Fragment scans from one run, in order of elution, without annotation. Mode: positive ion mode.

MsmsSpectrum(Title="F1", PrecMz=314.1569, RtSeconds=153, peaks={
    149.058: 100.0,
    213.008: 15.4,
    113.045: 8.7,
    255.921: 6.3,
    191.179: 5.4,
    252.897: 5.4,
    244.886: 5.2,
    284.100: 5.2,
    301.137: 5.2,
    198.037: 4.8,
    268.072: 4.8,
    286.312: 4.8,
    92.052: 4.5,
    150.053: 4.5,
    150.088: 4.5,
    160.948: 4.5,
    295.203: 4.1
})

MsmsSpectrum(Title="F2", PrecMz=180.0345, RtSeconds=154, peaks={
    180.035: 100.0,
    165.009: 35.0,
    122.063: 12.3,
    163.062: 11.2,
    168.066: 10.1,
    140.064: 9.2,
    122.039: 6.4,
    137.014: 6.4,
    154.931: 6.2,
    167.006: 6.2,
    151.050: 5.3,
    139.059: 5.0,
    152.012: 4.5
})

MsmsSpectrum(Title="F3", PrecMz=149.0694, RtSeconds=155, peaks={
    105.030: 100.0,
    139.049: 57.4,
    134.052: 54.1,
    141.971: 52.5,
    135.047: 45.9
})

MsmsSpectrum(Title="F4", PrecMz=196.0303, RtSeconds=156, peaks={
    196.030: 100.0,
    178.022: 12.1,
    148.065: 11.4,
    91.048: 9.5,
    168.997: 7.1,
    175.969: 6.7,
    133.094: 6.5,
    150.049: 6.2,
    132.979: 6.0,
    133.028: 6.0,
    163.049: 6.0,
    149.015: 5.6,
    165.067: 5.6,
    169.071: 5.4,
    181.007: 5.2,
    136.958: 4.7,
    121.030: 4.3,
    175.025: 3.9
})

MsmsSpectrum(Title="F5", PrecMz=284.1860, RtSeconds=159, peaks={
    284.189: 100.0,
    85.021: 13.1,
    240.914: 9.9,
    225.113: 8.5,
    166.972: 8.2,
    247.254: 8.2,
    89.056: 7.9,
    243.037: 7.9,
    237.185: 7.6,
    262.028: 7.6,
    144.992: 7.0,
    153.125: 7.0,
    171.053: 6.7,
    129.053: 5.8,
    177.027: 5.8,
    217.029: 5.5,
    247.006: 5.0,
    248.900: 5.0
})

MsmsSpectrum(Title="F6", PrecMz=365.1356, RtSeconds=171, peaks={
    365.136: 100.0,
    152.087: 42.2,
    150.091: 27.2,
    214.053: 21.8,
    198.038: 18.0,
    167.090: 12.3,
    169.042: 11.8,
    323.052: 10.0,
    141.018: 8.5,
    292.947: 7.6,
    307.872: 7.6,
    151.094: 7.3,
    188.140: 7.1,
    334.092: 6.6,
    235.119: 6.4,
    182.046: 6.2,
    166.086: 5.9,
    237.141: 5.9,
    121.083: 5.7,
    184.093: 5.5,
    335.877: 5.5,
    136.075: 5.2
})

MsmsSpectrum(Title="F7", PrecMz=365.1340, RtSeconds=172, peaks={
    214.054: 100.0,
    168.102: 47.1,
    277.085: 47.1,
    198.092: 36.8,
    150.086: 35.6,
    159.032: 35.6,
    150.029: 32.2,
    150.072: 32.2,
    183.067: 31.0,
    106.045: 29.9,
    169.111: 29.9,
    245.045: 27.6,
    207.017: 26.4,
    184.095: 25.3,
    347.315: 25.3,
    225.039: 24.1,
    354.993: 24.1,
    252.056: 23.0,
    268.961: 21.8,
    319.977: 21.8,
    179.027: 19.5,
    298.117: 19.5
})

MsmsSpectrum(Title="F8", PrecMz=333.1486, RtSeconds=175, peaks={
    331.128: 100.0,
    149.058: 65.9,
    333.147: 33.3,
    150.090: 22.3,
    298.149: 9.8,
    182.060: 8.8,
    142.990: 8.5,
    261.081: 7.0,
    201.911: 6.6,
    164.030: 6.3,
    301.101: 6.1,
    150.059: 5.3,
    283.132: 5.0,
    291.020: 5.0,
    300.170: 5.0,
    167.035: 4.8,
    219.044: 4.6,
    164.088: 4.2,
    284.133: 4.2,
    291.049: 4.2,
    299.134: 4.2,
    231.055: 3.9
})

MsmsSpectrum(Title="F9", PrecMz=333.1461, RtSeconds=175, peaks={
    331.134: 100.0,
    149.057: 25.9,
    333.143: 20.6,
    152.086: 7.0,
    331.214: 6.9,
    274.109: 4.1,
    270.864: 3.9,
    182.062: 3.8,
    250.941: 3.3,
    79.049: 3.2,
    194.951: 3.1,
    304.158: 3.1,
    182.043: 3.0,
    299.158: 3.0,
    317.110: 3.0,
    127.147: 2.9,
    252.008: 2.9,
    282.119: 2.9,
    283.117: 2.9,
    180.046: 2.7,
    300.162: 2.7,
    241.125: 2.6
})

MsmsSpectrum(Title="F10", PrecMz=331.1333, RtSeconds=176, peaks={
    331.131: 100.0,
    149.057: 12.4,
    298.153: 4.4,
    329.118: 3.9,
    150.060: 3.7,
    283.122: 3.3,
    316.107: 3.3,
    272.145: 2.3,
    120.077: 1.8,
    231.144: 1.7,
    315.098: 1.7,
    95.044: 1.3,
    229.196: 1.3,
    272.905: 1.3,
    308.218: 1.3,
    282.094: 1.3,
    313.141: 1.3,
    208.993: 1.3,
    294.208: 1.3,
    295.202: 1.2,
    129.070: 1.2,
    136.075: 1.2
})

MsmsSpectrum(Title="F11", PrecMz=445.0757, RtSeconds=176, peaks={
    182.063: 100.0,
    365.112: 39.9,
    183.064: 17.3,
    235.167: 14.3,
    165.124: 13.0,
    251.202: 12.0,
    152.100: 11.6,
    334.893: 11.3,
    303.050: 11.0,
    339.869: 11.0,
    409.011: 10.0,
    151.096: 9.6,
    344.902: 9.6,
    236.170: 9.0,
    285.147: 8.6,
    267.948: 8.3,
    393.190: 8.3,
    237.190: 8.0,
    239.097: 7.6,
    277.981: 7.6,
    424.829: 7.6,
    131.159: 7.3
})

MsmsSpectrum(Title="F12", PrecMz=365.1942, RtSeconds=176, peaks={
    363.243: 100.0,
    213.005: 68.1,
    243.112: 63.8,
    97.097: 61.7,
    172.889: 53.2,
    365.190: 53.2,
    159.115: 51.1,
    214.976: 51.1,
    308.032: 51.1,
    135.114: 49.0,
    173.096: 49.0,
    251.171: 49.0,
    264.916: 46.8,
    308.004: 46.8,
    327.188: 46.8,
    343.092: 46.8,
    168.001: 42.6,
    223.023: 42.6,
    305.124: 42.6,
    348.233: 42.6,
    127.145: 40.4,
    299.156: 34.1
})

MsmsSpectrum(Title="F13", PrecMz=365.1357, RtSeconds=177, peaks={
    365.139: 100.0,
    272.011: 11.5,
    295.061: 11.0,
    93.065: 10.1,
    187.144: 8.8,
    126.023: 8.5,
    298.167: 8.2,
    331.233: 7.7,
    307.171: 7.4,
    249.158: 6.8,
    226.869: 6.6,
    284.222: 6.6,
    136.073: 6.3,
    166.098: 6.0,
    289.090: 6.0,
    184.125: 5.5,
    335.134: 5.5,
    363.125: 5.5,
    131.085: 5.2,
    285.151: 5.2,
    301.143: 5.2,
    320.987: 4.9
})

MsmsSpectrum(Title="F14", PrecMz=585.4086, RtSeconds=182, peaks={
    275.221: 100.0,
    276.221: 20.0,
    558.004: 10.8,
    232.981: 7.6,
    332.162: 7.0,
    486.814: 6.5,
    337.109: 5.9,
    437.979: 5.9,
    473.058: 5.9,
    583.296: 5.7,
    479.986: 5.5,
    478.559: 5.3,
    166.160: 5.1,
    411.195: 5.1,
    450.979: 5.1,
    346.934: 4.6,
    409.106: 4.6,
    171.099: 4.2,
    215.143: 4.2,
    301.039: 4.2,
    557.964: 4.2,
    181.045: 4.0
})

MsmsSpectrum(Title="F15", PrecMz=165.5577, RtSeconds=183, peaks={
    148.076: 100.0,
    100.056: 71.1,
    84.956: 39.2,
    127.055: 37.1,
    147.068: 36.1,
    105.033: 35.1,
    155.051: 34.0,
    117.053: 30.9,
    137.059: 26.8,
    125.058: 24.7,
    157.045: 23.7,
    102.968: 22.7,
    126.060: 22.7,
    143.991: 19.6
})

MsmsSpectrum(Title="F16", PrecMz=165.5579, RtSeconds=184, peaks={
    147.069: 100.0,
    84.955: 85.9,
    148.072: 84.5,
    132.047: 56.3,
    156.032: 49.3,
    162.004: 46.5,
    130.048: 38.0,
    101.065: 31.0,
    137.061: 31.0,
    112.004: 29.6,
    148.043: 28.2
})

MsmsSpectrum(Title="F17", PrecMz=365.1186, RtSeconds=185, peaks={
    199.021: 100.0,
    189.088: 53.9,
    117.088: 35.2,
    215.971: 27.5,
    228.931: 27.5,
    282.925: 24.2,
    343.141: 23.1,
    339.221: 22.0,
    199.935: 20.9,
    287.049: 20.9,
    302.140: 18.7,
    331.210: 17.6
})

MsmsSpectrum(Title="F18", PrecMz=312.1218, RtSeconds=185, peaks={
    310.203: 100.0,
    312.121: 88.4,
    85.023: 28.4,
    251.128: 20.1,
    149.057: 14.9,
    253.138: 8.6,
    149.089: 7.8,
    167.107: 7.8,
    235.125: 6.9,
    289.044: 5.7,
    220.910: 5.2,
    108.087: 4.9,
    230.047: 4.9,
    125.054: 4.7,
    271.215: 4.1,
    277.151: 4.1,
    229.070: 3.9,
    81.042: 3.6,
    275.094: 3.6,
    295.136: 3.6,
    286.957: 3.5,
    310.286: 3.5
})

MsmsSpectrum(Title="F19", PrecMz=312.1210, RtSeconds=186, peaks={
    310.202: 100.0,
    312.122: 71.7,
    85.023: 15.4,
    149.060: 13.5,
    251.127: 11.1,
    230.067: 5.5,
    144.099: 5.0,
    149.099: 4.2,
    165.103: 3.3,
    167.117: 3.3,
    213.001: 3.3,
    131.079: 3.2,
    295.093: 3.1,
    194.093: 3.0,
    252.139: 3.0,
    236.130: 2.8,
    84.061: 2.7,
    157.943: 2.5,
    231.065: 2.5,
    192.923: 2.4,
    199.102: 2.4,
    252.116: 2.3
})

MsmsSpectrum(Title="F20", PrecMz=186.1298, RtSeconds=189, peaks={
    163.114: 100.0,
    181.125: 56.1,
    186.130: 28.0,
    159.964: 27.0,
    127.096: 19.0,
    164.116: 16.6,
    182.129: 16.6,
    146.108: 14.5,
    163.051: 13.1,
    74.950: 11.4,
    137.058: 10.4,
    139.119: 10.4,
    149.144: 9.7,
    163.003: 9.7,
    145.064: 9.3,
    181.012: 9.3,
    146.961: 8.3,
    164.020: 8.3,
    153.954: 7.6,
    145.105: 6.6,
    165.110: 6.6,
    119.955: 5.5
})

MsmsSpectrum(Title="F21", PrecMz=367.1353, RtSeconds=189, peaks={
    365.139: 100.0,
    297.932: 10.1,
    254.134: 9.8,
    273.002: 9.8,
    218.045: 8.8,
    109.098: 8.1,
    191.113: 7.5,
    244.965: 7.5,
    309.083: 6.8,
    248.920: 6.5,
    297.049: 5.9,
    326.078: 5.9,
    208.995: 5.5,
    306.913: 5.2
})

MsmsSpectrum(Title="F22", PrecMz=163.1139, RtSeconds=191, peaks={
    145.101: 100.0,
    149.059: 72.2,
    153.061: 61.1,
    137.976: 57.4,
    127.097: 53.7,
    137.054: 46.3,
    98.982: 40.7,
    144.984: 40.7,
    141.060: 38.9,
    144.098: 31.5
})

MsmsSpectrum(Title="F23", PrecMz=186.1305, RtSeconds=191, peaks={
    163.115: 100.0,
    127.091: 36.5,
    181.122: 21.5,
    147.061: 12.0,
    155.969: 11.4,
    163.944: 10.7,
    79.018: 9.5,
    146.106: 9.5,
    161.103: 8.9,
    165.118: 7.4,
    145.103: 7.1,
    99.058: 6.4,
    113.960: 6.4,
    77.017: 6.1,
    143.957: 6.1,
    163.000: 5.8
})

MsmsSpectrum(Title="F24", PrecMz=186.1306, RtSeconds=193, peaks={
    163.115: 100.0,
    181.127: 30.2,
    145.101: 19.4,
    186.133: 15.2,
    127.090: 9.0,
    128.948: 9.0,
    142.978: 7.7,
    143.995: 7.3,
    176.064: 7.3,
    116.996: 6.6,
    182.953: 6.6,
    163.967: 6.4,
    75.021: 6.2,
    101.982: 5.5,
    163.940: 5.3,
    182.141: 5.3,
    144.989: 3.7
})

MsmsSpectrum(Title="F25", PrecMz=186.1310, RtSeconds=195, peaks={
    163.113: 100.0,
    181.124: 29.0,
    145.104: 22.4,
    186.130: 22.3,
    127.092: 16.7,
    164.119: 10.2,
    93.032: 8.5,
    165.112: 6.7,
    95.011: 6.4,
    121.022: 6.2,
    163.078: 5.4,
    83.081: 5.2,
    144.985: 4.7,
    142.120: 4.2,
    143.991: 4.2,
    163.935: 3.7,
    143.975: 3.4,
    161.972: 3.4,
    101.945: 3.2,
    128.095: 3.2,
    163.003: 3.2,
    136.951: 3.0
})

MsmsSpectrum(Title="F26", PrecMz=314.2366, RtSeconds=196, peaks={
    149.059: 100.0,
    314.234: 46.7,
    312.223: 28.7,
    85.023: 19.2,
    150.067: 11.5,
    253.134: 8.5,
    286.140: 6.7,
    144.994: 6.4,
    270.976: 6.4,
    185.027: 6.2,
    253.006: 6.2,
    256.262: 6.2,
    266.896: 6.2,
    151.108: 5.6,
    190.946: 5.6,
    148.909: 5.4,
    282.125: 5.4,
    255.154: 5.1,
    291.098: 5.1,
    105.027: 4.9,
    148.002: 4.9,
    261.046: 4.9
})

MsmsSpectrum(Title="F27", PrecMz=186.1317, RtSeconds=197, peaks={
    163.114: 100.0,
    145.099: 38.6,
    181.124: 31.1,
    127.089: 18.0,
    146.108: 13.8,
    181.956: 9.5,
    93.033: 8.5,
    84.951: 7.0,
    123.934: 7.0,
    75.019: 6.0,
    162.999: 6.0,
    157.087: 5.8,
    144.068: 5.5,
    121.067: 4.5
})

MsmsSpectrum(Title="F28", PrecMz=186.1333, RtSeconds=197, peaks={
    163.114: 100.0,
    181.124: 23.8,
    186.132: 16.0,
    145.103: 15.1,
    127.091: 9.1,
    164.112: 6.4,
    107.050: 6.2,
    75.019: 4.9,
    181.095: 4.7,
    129.098: 4.2,
    181.956: 4.2,
    174.073: 3.9,
    170.055: 3.2,
    174.051: 3.2,
    79.019: 3.1,
    145.046: 3.1,
    116.995: 2.7,
    182.129: 2.7,
    145.937: 2.6,
    147.113: 2.6,
    128.089: 2.4,
    99.059: 2.2
})

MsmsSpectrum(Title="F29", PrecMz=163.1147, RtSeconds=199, peaks={
    151.062: 100.0,
    140.059: 86.8,
    149.064: 48.2,
    131.050: 41.0,
    98.991: 39.8,
    141.958: 34.9,
    101.056: 31.3,
    137.053: 26.5,
    107.012: 24.1,
    117.071: 24.1,
    163.115: 24.1,
    145.107: 21.7
})

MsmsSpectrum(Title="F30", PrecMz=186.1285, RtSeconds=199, peaks={
    163.113: 100.0,
    127.088: 32.0,
    181.126: 28.2,
    145.104: 24.9,
    181.080: 7.6,
    163.938: 7.3,
    174.972: 7.3,
    128.093: 6.6,
    77.001: 5.5,
    121.064: 5.2,
    128.950: 5.2,
    183.119: 5.2,
    93.032: 5.0,
    146.096: 4.5,
    161.966: 4.5,
    182.129: 4.5,
    79.017: 4.0,
    117.068: 4.0,
    129.070: 3.8
})

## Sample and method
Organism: Homo sapiens
Mass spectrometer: maXis
Sample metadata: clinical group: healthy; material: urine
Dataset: DrugMetabolism
